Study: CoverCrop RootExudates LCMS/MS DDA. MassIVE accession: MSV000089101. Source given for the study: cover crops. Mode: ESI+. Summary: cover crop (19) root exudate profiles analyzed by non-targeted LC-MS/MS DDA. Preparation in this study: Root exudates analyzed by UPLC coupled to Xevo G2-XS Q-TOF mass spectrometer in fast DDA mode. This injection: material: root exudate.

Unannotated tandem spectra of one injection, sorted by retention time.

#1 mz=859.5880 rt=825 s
# mass,intensity (%)
159.111,1.29
175.115,1.16
198.128,1.33
244.164,1.03
438.220,1.20
597.793,2.83
705.517,1.29
824.317,1.16
841.574,2.01
859.588,100.00

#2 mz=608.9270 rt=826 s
# mass,intensity (%)
81.033,46.78
115.078,45.92
115.113,80.18
214.156,41.58
231.194,52.83
471.366,100.00
471.395,36.38
543.385,44.19
569.457,36.38
604.915,40.72

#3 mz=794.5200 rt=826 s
# mass,intensity (%)
117.093,2.84
137.108,3.12
157.127,2.74
159.153,2.46
173.115,2.30
175.132,2.52
407.304,2.41
465.334,2.90
627.508,3.94
794.524,100.00

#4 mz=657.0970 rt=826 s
# mass,intensity (%)
133.081,90.15
219.140,100.00
281.139,90.15
302.235,65.54
372.226,62.29
496.817,77.01
511.346,58.99
566.359,68.84
599.392,57.36
618.900,60.62

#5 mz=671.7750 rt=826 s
# mass,intensity (%)
330.178,45.04
335.201,43.95
367.219,89.01
447.296,62.65
459.291,69.24
476.313,100.00
483.318,50.54
556.462,42.85
592.884,51.66
651.418,58.25

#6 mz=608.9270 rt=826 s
# mass,intensity (%)
173.154,100.00
175.136,26.99
185.139,27.53
227.184,26.99
231.185,43.99
283.212,29.00
367.271,40.01
371.237,30.99
471.368,77.99
528.274,28.00

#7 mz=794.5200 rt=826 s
# mass,intensity (%)
175.132,8.26
176.137,1.19
233.172,4.58
291.213,2.23
357.780,1.23
703.540,1.95
724.969,1.27
791.617,1.47
792.613,1.43
794.527,100.00

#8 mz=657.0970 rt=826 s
# mass,intensity (%)
258.165,96.17
273.198,57.69
309.194,100.00
310.259,73.05
323.201,59.61
329.197,63.47
338.748,100.00
415.256,71.14
599.907,59.61
651.814,61.56

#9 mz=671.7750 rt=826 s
# mass,intensity (%)
133.096,52.27
158.093,37.51
173.093,43.19
266.192,72.72
309.251,54.56
367.308,38.65
407.229,48.88
436.296,48.88
477.307,40.92
518.473,100.00

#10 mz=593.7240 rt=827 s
# mass,intensity (%)
165.101,65.93
194.128,61.37
233.175,75.00
281.241,63.67
346.201,72.74
388.734,61.37
395.316,81.85
438.798,100.00
463.295,70.48
503.319,72.74

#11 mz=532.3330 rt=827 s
# mass,intensity (%)
81.070,34.54
227.201,100.00
297.180,72.74
297.245,63.63
298.153,32.74
339.304,32.74
382.213,40.02
420.337,45.45
426.289,47.29
471.452,54.55

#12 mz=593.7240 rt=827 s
# mass,intensity (%)
133.088,45.78
157.103,100.00
199.177,33.74
290.114,68.65
299.242,44.58
330.206,40.97
330.704,55.42
375.271,42.16
474.286,34.94
505.333,36.13

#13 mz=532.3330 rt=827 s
# mass,intensity (%)
57.069,40.32
105.002,100.00
123.124,85.44
197.131,43.54
226.970,43.54
257.150,38.70
319.027,38.70
425.325,53.19
471.448,40.32
487.388,38.70

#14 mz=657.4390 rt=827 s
# mass,intensity (%)
138.098,45.47
177.109,59.66
396.242,57.94
459.285,72.73
474.302,36.37
524.339,100.00
526.389,57.94
568.180,32.96
600.058,34.08
625.385,48.88

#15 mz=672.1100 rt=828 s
# mass,intensity (%)
133.076,65.79
195.113,68.42
331.700,97.37
349.196,100.00
409.235,89.47
416.037,71.05
425.247,65.79
459.297,89.47
468.391,84.21
562.350,76.32

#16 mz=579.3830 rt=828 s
# mass,intensity (%)
126.946,74.61
147.069,71.46
175.141,79.38
196.870,52.39
201.124,38.09
211.146,39.69
272.201,44.44
460.307,100.00
489.320,49.21
558.524,38.09

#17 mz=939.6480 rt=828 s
# mass,intensity (%)
59.050,2.42
115.073,3.03
428.286,3.03
472.918,2.42
502.293,2.12
566.020,2.93
726.008,3.33
856.953,6.36
911.122,3.84
939.635,100.00

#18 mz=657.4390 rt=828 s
# mass,intensity (%)
133.086,64.31
221.137,27.86
247.830,41.43
313.296,64.99
316.180,33.57
459.276,30.00
496.841,32.15
513.344,39.28
539.365,100.00
594.518,54.30

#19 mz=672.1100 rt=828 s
# mass,intensity (%)
177.112,50.70
233.172,50.70
380.692,43.85
389.228,72.62
468.302,39.71
476.282,71.23
482.431,100.00
545.476,42.46
592.376,42.46
655.537,57.54

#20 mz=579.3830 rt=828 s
# mass,intensity (%)
100.121,53.44
109.105,53.44
148.057,100.00
184.120,58.61
210.153,56.89
249.102,58.61
328.207,44.83
331.275,55.17
380.756,48.28
447.278,53.44

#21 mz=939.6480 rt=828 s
# mass,intensity (%)
112.087,100.00
174.154,55.88
208.225,76.49
253.068,73.54
422.316,55.88
585.413,61.78
798.526,58.83
802.997,58.83
835.944,55.88
911.114,61.78

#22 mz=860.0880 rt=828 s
# mass,intensity (%)
99.080,0.60
165.171,0.65
215.164,0.56
413.205,0.69
421.336,0.54
533.408,0.69
538.773,0.60
773.519,0.56
836.819,0.65
860.090,100.00

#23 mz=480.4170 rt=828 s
# mass,intensity (%)
100.078,5.29
110.060,2.15
111.046,11.06
128.071,47.00
182.152,15.80
182.161,9.75
210.150,100.00
211.154,9.95
239.156,3.49
441.301,3.14

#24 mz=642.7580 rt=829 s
# mass,intensity (%)
89.060,45.15
171.123,46.78
177.110,53.22
199.071,56.45
212.219,75.83
356.259,53.22
369.748,79.02
454.298,62.90
597.534,58.04
604.903,100.00

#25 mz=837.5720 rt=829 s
# mass,intensity (%)
266.174,2.14
417.217,1.34
659.340,1.60
673.429,1.92
691.172,2.03
736.022,1.44
755.439,1.98
758.501,3.20
792.059,1.34
837.573,100.00

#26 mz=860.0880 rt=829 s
# mass,intensity (%)
269.112,0.57
306.717,0.59
521.456,0.91
627.114,0.61
628.564,0.57
678.383,0.63
719.465,0.66
721.490,0.61
794.095,0.61
860.086,100.00

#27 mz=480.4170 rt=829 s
# mass,intensity (%)
83.084,1.60
100.078,6.95
110.063,2.09
111.044,15.76
128.070,31.59
129.049,1.32
182.152,9.86
182.162,5.67
210.150,100.00
211.154,11.08

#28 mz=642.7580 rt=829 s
# mass,intensity (%)
305.975,58.57
371.250,50.00
373.231,65.73
388.253,81.43
395.253,67.11
410.750,58.57
518.328,47.13
584.351,48.57
622.424,100.00
635.408,47.13

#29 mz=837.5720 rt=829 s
# mass,intensity (%)
99.085,1.38
101.066,2.57
233.193,1.73
259.172,1.33
583.376,2.02
635.401,1.87
674.130,1.28
747.573,3.16
819.716,1.48
837.575,100.00

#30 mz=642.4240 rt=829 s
# mass,intensity (%)
89.066,28.69
186.124,37.98
208.137,28.69
345.220,43.41
467.794,40.31
504.320,47.30
516.343,35.67
563.398,100.00
611.899,31.78
624.416,33.33

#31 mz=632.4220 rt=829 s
# mass,intensity (%)
81.035,45.83
165.122,37.50
229.193,69.43
301.079,41.67
322.200,38.89
387.249,65.28
389.255,100.00
430.305,37.50
473.382,37.50
554.356,40.28

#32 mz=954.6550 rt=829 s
# mass,intensity (%)
139.046,1.94
232.736,1.78
263.178,2.67
579.543,1.86
613.467,1.94
621.427,3.16
629.509,3.24
656.703,2.19
825.771,1.86
954.644,100.00

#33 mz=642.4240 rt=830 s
# mass,intensity (%)
118.092,33.74
215.139,33.74
244.165,40.97
297.202,45.78
374.239,100.00
389.260,37.35
419.255,45.78
484.251,48.19
518.362,49.39
642.427,62.84

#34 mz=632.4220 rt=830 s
# mass,intensity (%)
197.118,50.00
313.285,90.41
333.310,73.10
459.808,53.86
467.307,59.62
485.311,78.85
505.327,96.17
505.354,59.62
615.395,78.85
621.437,100.00

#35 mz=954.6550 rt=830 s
# mass,intensity (%)
175.140,6.25
284.181,2.69
506.657,2.02
538.257,2.49
577.894,8.13
690.984,4.64
780.999,3.50
787.040,5.65
946.807,2.42
954.647,100.00

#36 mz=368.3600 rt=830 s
# mass,intensity (%)
95.085,94.74
95.089,60.09
144.139,41.81
151.086,67.25
228.234,98.13
242.251,100.00
256.262,45.44
285.197,56.34
310.160,69.06
327.087,65.44

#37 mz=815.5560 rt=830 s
# mass,intensity (%)
355.073,1.85
407.279,1.20
422.335,0.98
531.586,0.94
604.175,1.74
623.959,1.02
768.072,1.20
800.647,0.91
800.888,1.05
815.560,100.00

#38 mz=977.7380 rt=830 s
# mass,intensity (%)
385.775,1.45
420.337,1.51
558.527,1.83
618.512,1.94
619.189,1.83
633.141,1.35
771.078,1.40
937.384,1.29
970.701,1.78
977.726,100.00

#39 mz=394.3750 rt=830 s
# mass,intensity (%)
95.086,1.44
116.112,1.84
155.080,2.56
158.164,1.88
288.185,1.47
312.276,2.73
312.326,100.00
312.350,2.16
313.332,19.75
375.202,1.88

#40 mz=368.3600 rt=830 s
# mass,intensity (%)
88.069,42.54
88.076,100.00
102.090,64.88
121.100,75.49
125.137,29.78
251.137,30.83
287.151,43.62
324.329,43.62
326.336,41.48
354.207,29.78

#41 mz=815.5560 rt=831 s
# mass,intensity (%)
197.148,0.92
270.212,1.05
334.752,1.08
552.486,0.80
695.511,1.02
715.555,1.02
764.684,0.86
770.507,0.86
798.490,1.45
815.558,100.00

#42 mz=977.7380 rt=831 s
# mass,intensity (%)
314.229,42.87
489.662,50.00
586.367,42.87
722.816,100.00
757.518,58.90
760.387,58.90
793.277,42.87
829.927,41.06
839.149,51.77
943.507,76.75

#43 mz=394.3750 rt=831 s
# mass,intensity (%)
88.076,1.16
163.159,2.00
186.195,1.74
312.327,100.00
313.331,15.43
341.342,1.08

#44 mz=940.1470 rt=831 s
# mass,intensity (%)
87.045,0.84
214.135,0.96
421.371,1.28
495.240,1.54
569.085,1.69
633.484,0.84
639.598,0.81
716.525,0.84
938.523,0.90
940.142,100.00

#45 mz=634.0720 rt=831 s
# mass,intensity (%)
151.153,53.86
322.711,86.16
379.125,100.00
387.339,44.63
427.893,47.72
442.943,49.23
455.550,46.17
549.357,53.86
606.006,58.46
606.369,47.72

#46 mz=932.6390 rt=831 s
# mass,intensity (%)
231.161,1.82
239.158,1.93
291.234,1.93
444.838,1.64
614.733,2.28
730.643,1.46
853.686,1.64
861.573,1.52
866.815,3.75
932.633,100.00

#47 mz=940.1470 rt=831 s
# mass,intensity (%)
168.122,1.09
349.262,1.34
507.303,1.09
525.394,1.34
585.463,1.09
720.496,0.98
731.146,0.98
757.080,1.38
833.598,1.01
940.144,100.00

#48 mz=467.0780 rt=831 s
# mass,intensity (%)
89.064,100.00
133.086,68.14
177.181,33.32
200.128,42.43
250.101,34.85
255.216,40.90
267.125,42.43
283.185,68.14
385.174,57.64
385.187,40.31

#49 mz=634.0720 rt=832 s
# mass,intensity (%)
215.119,7.39
290.138,5.37
336.250,5.82
357.257,5.82
409.262,8.06
479.372,5.15
563.485,6.27
565.377,5.15
623.454,6.04
634.069,100.00

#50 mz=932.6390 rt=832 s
# mass,intensity (%)
132.072,1.20
149.027,1.34
186.136,2.95
296.217,1.57
307.723,1.01
414.826,9.31
615.414,1.94
816.554,3.37
914.513,1.11
932.631,100.00

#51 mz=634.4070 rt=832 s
# mass,intensity (%)
123.113,67.66
151.088,100.00
157.103,79.42
205.111,70.58
425.313,76.50
575.430,85.33
589.457,70.58
589.721,85.33
590.645,73.50
607.368,76.50

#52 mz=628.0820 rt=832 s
# mass,intensity (%)
133.097,100.00
177.115,62.89
310.204,59.66
333.190,87.07
409.770,75.78
425.318,91.90
497.324,66.12
504.321,50.00
563.387,61.29
576.873,50.00

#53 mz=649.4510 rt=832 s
# mass,intensity (%)
100.113,9.16
117.094,6.77
187.040,5.58
273.196,13.15
386.333,5.58
421.264,7.17
472.473,7.77
572.547,6.57
604.201,12.15
649.448,100.00

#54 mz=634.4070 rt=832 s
# mass,intensity (%)
117.091,74.23
166.096,56.06
247.257,60.58
271.185,50.00
313.203,54.52
442.513,36.35
496.379,36.35
505.321,34.83
537.422,45.44
600.407,100.00

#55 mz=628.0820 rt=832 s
# mass,intensity (%)
187.130,39.98
207.133,41.04
314.192,41.04
380.773,100.00
381.745,53.68
407.437,28.41
409.261,31.56
467.308,47.34
468.797,48.42
588.445,30.51

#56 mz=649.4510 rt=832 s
# mass,intensity (%)
203.057,5.23
209.128,11.21
221.087,11.46
239.146,4.98
249.152,5.23
281.155,4.98
445.286,7.97
503.416,6.23
531.322,9.22
649.460,100.00

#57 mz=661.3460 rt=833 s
# mass,intensity (%)
103.043,54.17
115.113,56.25
203.144,62.50
226.066,56.25
229.022,58.33
321.151,62.50
344.939,58.33
383.273,54.17
443.502,54.17
541.416,100.00

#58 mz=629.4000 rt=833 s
# mass,intensity (%)
115.073,100.00
117.094,78.37
198.133,89.16
233.193,75.66
326.224,75.66
371.223,78.37
523.113,94.58
548.926,78.37
555.472,83.79
596.857,83.79

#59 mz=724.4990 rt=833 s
# mass,intensity (%)
124.092,6.46
495.290,8.97
511.255,5.69
549.335,5.69
623.390,34.79
624.389,17.63
661.451,11.10
679.450,100.00
680.459,43.70
724.509,22.77

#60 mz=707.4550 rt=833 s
# mass,intensity (%)
117.088,4.08
254.082,2.72
368.765,2.63
429.485,2.43
515.367,2.63
583.508,2.43
583.586,4.38
602.507,5.15
607.404,2.63
707.465,100.00

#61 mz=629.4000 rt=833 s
# mass,intensity (%)
89.061,78.57
115.076,92.86
145.104,85.71
175.136,90.49
273.192,88.08
407.947,69.07
563.369,100.00
584.942,78.57
586.424,64.29
619.173,59.51

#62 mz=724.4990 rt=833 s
# mass,intensity (%)
567.304,7.10
568.331,9.45
623.383,60.55
623.411,15.08
624.395,18.03
661.445,22.91
679.445,100.00
679.468,62.01
680.450,61.62
685.446,7.01

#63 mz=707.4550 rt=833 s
# mass,intensity (%)
117.090,37.77
161.134,25.17
234.186,27.27
249.152,23.77
254.220,20.98
483.823,29.37
663.464,100.00
663.543,21.67
664.462,20.28
687.970,27.97

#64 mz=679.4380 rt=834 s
# mass,intensity (%)
551.330,22.99
567.328,61.23
605.375,27.39
606.398,21.74
623.389,60.69
624.385,27.51
661.447,46.83
662.434,29.61
662.454,19.57
679.446,100.00

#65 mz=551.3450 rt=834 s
# mass,intensity (%)
127.083,45.73
207.222,42.21
261.125,43.96
384.151,43.96
440.301,54.52
451.485,79.13
470.969,58.06
495.280,100.00
519.689,43.96
534.511,54.52

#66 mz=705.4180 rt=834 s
# mass,intensity (%)
229.134,49.17
313.200,45.76
341.335,47.46
374.226,47.46
453.298,83.04
541.859,61.01
625.393,100.00
660.399,50.83
674.366,49.17
681.539,57.61

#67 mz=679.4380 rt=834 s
# mass,intensity (%)
252.198,11.79
496.277,15.34
511.286,33.47
549.322,53.84
567.328,52.41
605.380,97.94
623.389,77.21
624.403,13.46
661.446,100.00
662.439,24.08

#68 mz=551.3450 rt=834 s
# mass,intensity (%)
279.282,52.19
284.258,58.71
295.315,60.87
339.095,100.00
384.137,45.68
416.419,52.19
470.363,54.35
471.430,65.23
486.817,47.84
546.546,80.45

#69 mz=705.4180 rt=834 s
# mass,intensity (%)
144.078,35.47
219.149,69.89
371.307,74.18
408.242,29.04
446.271,30.11
469.306,49.45
483.309,69.89
556.355,100.00
633.423,46.22
693.072,49.45

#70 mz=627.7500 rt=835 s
# mass,intensity (%)
81.034,36.47
117.090,60.81
174.153,44.60
197.124,36.47
371.234,60.81
380.252,36.47
438.297,91.85
445.287,37.82
525.865,78.34
553.857,100.00

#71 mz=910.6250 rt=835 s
# mass,intensity (%)
133.084,0.98
177.123,1.27
235.148,1.12
248.187,1.42
458.728,1.09
492.315,1.01
738.505,2.96
774.344,0.98
803.320,0.98
910.622,100.00

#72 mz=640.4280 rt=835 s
# mass,intensity (%)
81.033,40.02
81.071,53.35
100.113,46.68
116.083,45.01
117.095,100.00
238.150,48.33
306.217,51.67
326.191,45.01
472.116,45.01
496.587,63.36

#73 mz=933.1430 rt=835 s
# mass,intensity (%)
117.088,1.53
159.147,1.38
365.258,1.68
479.474,1.43
481.862,1.63
585.349,1.43
698.141,1.78
875.486,1.78
901.766,1.63
933.135,100.00

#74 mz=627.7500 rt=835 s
# mass,intensity (%)
133.095,62.34
177.112,82.34
273.171,42.34
283.262,100.00
371.333,41.17
389.246,90.57
415.247,42.34
440.291,50.57
495.828,38.83
555.859,48.23

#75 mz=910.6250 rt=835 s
# mass,intensity (%)
259.215,1.64
395.246,0.80
559.846,1.09
635.175,0.76
753.480,0.84
764.619,0.84
813.826,0.76
828.957,0.80
871.016,0.76
910.619,100.00

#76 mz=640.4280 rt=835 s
# mass,intensity (%)
100.108,78.41
115.109,73.01
151.084,91.88
157.102,81.09
213.119,81.09
310.321,67.57
352.211,70.29
516.122,73.01
578.560,100.00
622.520,73.01

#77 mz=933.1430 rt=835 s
# mass,intensity (%)
100.111,3.10
133.086,2.92
175.136,3.64
269.704,2.50
289.202,2.38
349.248,2.27
851.001,2.15
890.119,2.21
926.186,2.68
933.139,100.00

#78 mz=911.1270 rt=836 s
# mass,intensity (%)
289.123,1.48
395.185,1.64
608.265,0.84
693.135,1.01
813.510,0.91
825.543,1.31
833.287,0.81
840.843,1.01
867.082,1.41
911.124,100.00

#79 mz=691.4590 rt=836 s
# mass,intensity (%)
99.083,91.90
179.122,71.20
449.375,94.21
467.190,78.12
562.373,94.21
607.524,91.90
612.391,78.12
613.448,78.12
646.476,75.82
691.456,100.00

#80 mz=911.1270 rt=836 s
# mass,intensity (%)
173.116,1.19
416.818,3.16
439.253,1.45
761.182,2.90
798.922,1.29
808.044,1.29
869.648,1.24
894.122,2.95
895.432,1.29
911.138,100.00

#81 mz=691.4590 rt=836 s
# mass,intensity (%)
195.778,39.21
335.203,29.39
390.271,42.14
395.274,44.09
408.759,29.39
425.261,33.33
596.469,44.09
631.469,29.39
655.411,54.88
691.464,100.00

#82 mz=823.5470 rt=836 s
# mass,intensity (%)
99.082,3.27
157.129,4.47
175.130,11.52
195.147,4.04
198.133,4.21
204.152,5.33
349.272,3.18
600.459,4.04
818.621,3.44
823.545,100.00

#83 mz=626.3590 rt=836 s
# mass,intensity (%)
173.154,26.69
215.103,38.31
232.783,27.38
283.253,27.99
283.263,100.00
370.350,59.64
398.354,28.06
526.351,24.64
585.488,20.53
607.610,48.58

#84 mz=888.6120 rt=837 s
# mass,intensity (%)
115.071,1.27
464.366,1.55
621.440,2.50
634.106,1.09
640.948,1.37
667.434,3.28
741.540,1.46
799.034,2.14
806.959,2.10
888.607,100.00

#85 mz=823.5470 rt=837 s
# mass,intensity (%)
99.083,2.04
115.079,2.83
117.091,3.73
233.164,2.16
233.176,5.02
262.209,4.42
342.759,2.37
420.330,2.17
541.404,2.70
823.548,100.00

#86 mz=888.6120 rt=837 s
# mass,intensity (%)
273.210,3.61
471.337,1.56
476.263,2.42
556.430,1.45
592.977,2.26
601.122,1.45
632.934,1.89
737.500,1.99
816.028,1.56
888.607,100.00

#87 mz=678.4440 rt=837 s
# mass,intensity (%)
151.155,2.92
292.962,3.21
389.243,3.50
443.434,4.38
449.297,4.67
480.387,6.27
493.240,3.79
549.298,3.50
630.247,8.61
678.434,100.00

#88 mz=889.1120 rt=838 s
# mass,intensity (%)
158.987,1.06
178.056,2.11
243.232,1.45
249.177,1.06
351.089,1.67
475.250,1.36
476.242,2.11
818.529,1.14
848.958,1.23
889.105,100.00

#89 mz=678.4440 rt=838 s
# mass,intensity (%)
100.118,35.83
107.094,56.70
117.092,37.31
173.095,40.29
267.222,35.83
421.223,41.80
447.301,100.00
555.605,44.78
650.437,53.74
674.567,44.78

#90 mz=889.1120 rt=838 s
# mass,intensity (%)
429.095,1.09
474.697,2.60
497.318,2.41
563.630,1.42
589.588,1.56
634.088,1.84
684.870,1.32
757.119,1.13
871.706,1.13
889.107,100.00

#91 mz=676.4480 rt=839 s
# mass,intensity (%)
175.135,65.32
340.294,57.17
366.741,83.70
380.732,63.28
410.265,55.13
446.297,63.28
505.343,100.00
525.360,83.70
528.062,69.40
643.427,89.81

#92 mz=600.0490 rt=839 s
# mass,intensity (%)
161.095,39.56
316.109,28.57
371.230,35.15
505.064,34.06
533.494,28.57
555.364,100.00
559.847,30.76
560.520,23.08
581.589,28.57
590.967,40.65

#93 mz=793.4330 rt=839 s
# mass,intensity (%)
59.048,2.05
100.111,2.66
108.089,1.72
195.151,1.66
260.168,1.55
504.392,1.72
534.840,2.22
644.153,1.50
737.183,1.50
793.435,100.00

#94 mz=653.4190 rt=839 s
# mass,intensity (%)
88.075,25.54
149.028,31.91
177.159,24.46
241.225,95.77
310.317,31.91
324.292,26.60
441.350,34.05
499.372,26.60
505.362,100.00
535.518,23.40

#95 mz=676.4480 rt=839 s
# mass,intensity (%)
209.130,19.34
283.224,34.01
301.166,20.00
397.181,18.66
511.831,20.00
526.029,20.00
545.388,21.34
597.583,43.99
612.926,100.00
633.103,25.34

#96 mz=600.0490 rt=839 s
# mass,intensity (%)
72.091,45.97
100.112,31.09
177.113,68.93
215.048,31.09
283.173,31.09
358.237,41.91
373.241,33.79
390.299,33.79
415.272,100.00
555.413,36.51

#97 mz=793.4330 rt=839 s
# mass,intensity (%)
175.131,2.05
179.094,1.43
294.116,1.43
473.263,1.39
519.323,1.34
621.416,1.48
714.594,1.96
732.145,1.24
783.095,1.43
793.437,100.00

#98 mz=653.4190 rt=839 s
# mass,intensity (%)
115.078,43.31
131.094,48.32
266.280,50.00
292.121,35.00
311.210,66.64
313.250,39.98
398.363,39.98
426.229,35.00
460.333,35.00
617.439,100.00

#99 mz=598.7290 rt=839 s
# mass,intensity (%)
133.090,100.00
186.122,38.48
205.150,37.38
237.170,37.38
300.264,36.28
373.736,49.46
454.290,37.38
487.836,56.05
488.311,41.77
570.192,40.67

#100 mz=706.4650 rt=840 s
# mass,intensity (%)
188.102,65.23
462.818,87.79
525.216,30.93
555.336,27.59
557.358,52.69
590.495,51.03
607.413,32.62
607.584,41.80
693.607,30.10
706.470,100.00

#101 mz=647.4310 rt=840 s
# mass,intensity (%)
179.113,45.63
233.159,52.15
330.179,56.50
410.752,82.57
419.262,100.00
489.332,54.35
505.303,65.19
602.517,100.00
630.425,71.73
640.420,60.84

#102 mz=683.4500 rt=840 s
# mass,intensity (%)
100.113,7.40
117.089,4.84
117.094,6.62
421.331,6.69
602.492,5.02
603.771,5.73
630.594,5.49
641.440,5.26
672.276,5.73
683.447,100.00

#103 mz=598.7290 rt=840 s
# mass,intensity (%)
81.032,37.08
133.083,43.82
175.140,31.47
279.135,50.59
344.354,33.72
352.240,100.00
371.224,30.35
395.245,48.32
397.335,29.22
503.460,35.96

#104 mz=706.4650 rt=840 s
# mass,intensity (%)
469.282,48.54
605.390,47.07
614.447,45.58
622.435,55.86
635.545,100.00
663.477,69.14
679.124,48.54
681.467,60.30
683.403,50.00
706.473,58.84

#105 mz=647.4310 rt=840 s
# mass,intensity (%)
297.223,68.18
409.782,100.00
417.458,42.40
424.773,78.80
481.301,62.13
545.383,63.64
547.372,71.20
548.345,40.91
576.210,78.80
611.590,45.47

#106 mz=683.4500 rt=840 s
# mass,intensity (%)
389.253,34.07
399.290,30.92
411.345,14.78
413.880,14.78
426.323,13.90
549.377,16.14
640.957,14.34
642.418,16.58
647.475,15.24
683.441,100.00

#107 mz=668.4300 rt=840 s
# mass,intensity (%)
117.088,54.05
133.088,62.16
166.133,100.00
175.126,67.58
237.042,54.05
366.199,73.01
414.325,54.05
434.292,56.76
449.224,54.05
649.095,62.16

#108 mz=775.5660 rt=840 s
# mass,intensity (%)
116.115,3.00
307.108,2.44
391.089,1.39
530.922,1.74
561.703,1.39
582.525,1.60
615.557,3.41
634.091,1.46
654.119,2.72
775.574,100.00

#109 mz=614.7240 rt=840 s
# mass,intensity (%)
195.129,65.90
239.157,100.00
265.205,63.62
306.152,65.90
327.212,77.24
388.315,68.20
415.264,93.20
457.461,84.10
598.559,68.20
603.441,65.90

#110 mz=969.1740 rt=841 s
# mass,intensity (%)
553.451,1.95
602.432,1.54
635.094,1.72
694.492,2.66
753.756,1.72
796.651,2.48
851.572,2.07
877.056,1.54
964.564,4.61
969.160,100.00

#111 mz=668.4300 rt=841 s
# mass,intensity (%)
169.087,57.71
223.076,55.75
281.251,40.38
311.312,50.00
447.426,44.22
451.265,42.29
529.421,46.16
568.453,100.00
648.251,63.43
650.079,48.07

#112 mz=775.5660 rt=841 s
# mass,intensity (%)
100.110,1.32
297.090,1.27
327.260,1.54
591.384,1.16
663.446,2.06
695.569,1.16
757.552,1.32
758.500,2.17
770.176,1.38
775.578,100.00

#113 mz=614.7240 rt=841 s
# mass,intensity (%)
133.085,62.96
133.093,100.00
209.033,32.94
227.208,31.46
288.275,85.40
336.133,37.46
341.278,46.42
345.061,35.95
348.233,41.95
531.507,67.39

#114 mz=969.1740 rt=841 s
# mass,intensity (%)
133.102,1.49
336.282,1.30
783.656,1.98
815.577,3.34
825.677,1.49
838.862,1.67
848.233,1.43
860.582,2.04
871.664,1.67
969.160,100.00

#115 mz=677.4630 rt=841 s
# mass,intensity (%)
100.117,49.30
202.123,68.46
259.169,39.71
329.188,46.58
425.258,54.78
448.317,43.82
490.407,43.82
534.335,46.58
600.910,100.00
621.428,43.82

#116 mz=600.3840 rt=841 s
# mass,intensity (%)
89.061,57.74
101.123,38.02
133.088,35.21
382.120,36.61
412.277,39.43
415.271,61.94
461.316,69.01
549.271,35.21
556.422,52.08
558.496,100.00

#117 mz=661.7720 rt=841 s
# mass,intensity (%)
175.133,100.00
263.161,98.44
301.168,51.56
316.197,56.25
347.195,62.50
431.293,60.94
435.275,56.25
439.782,64.06
505.405,70.31
516.846,57.81

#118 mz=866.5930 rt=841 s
# mass,intensity (%)
305.178,1.68
385.317,2.12
598.027,3.00
606.154,2.65
618.639,1.72
649.598,1.90
731.483,1.81
803.859,1.72
804.639,1.94
866.590,100.00
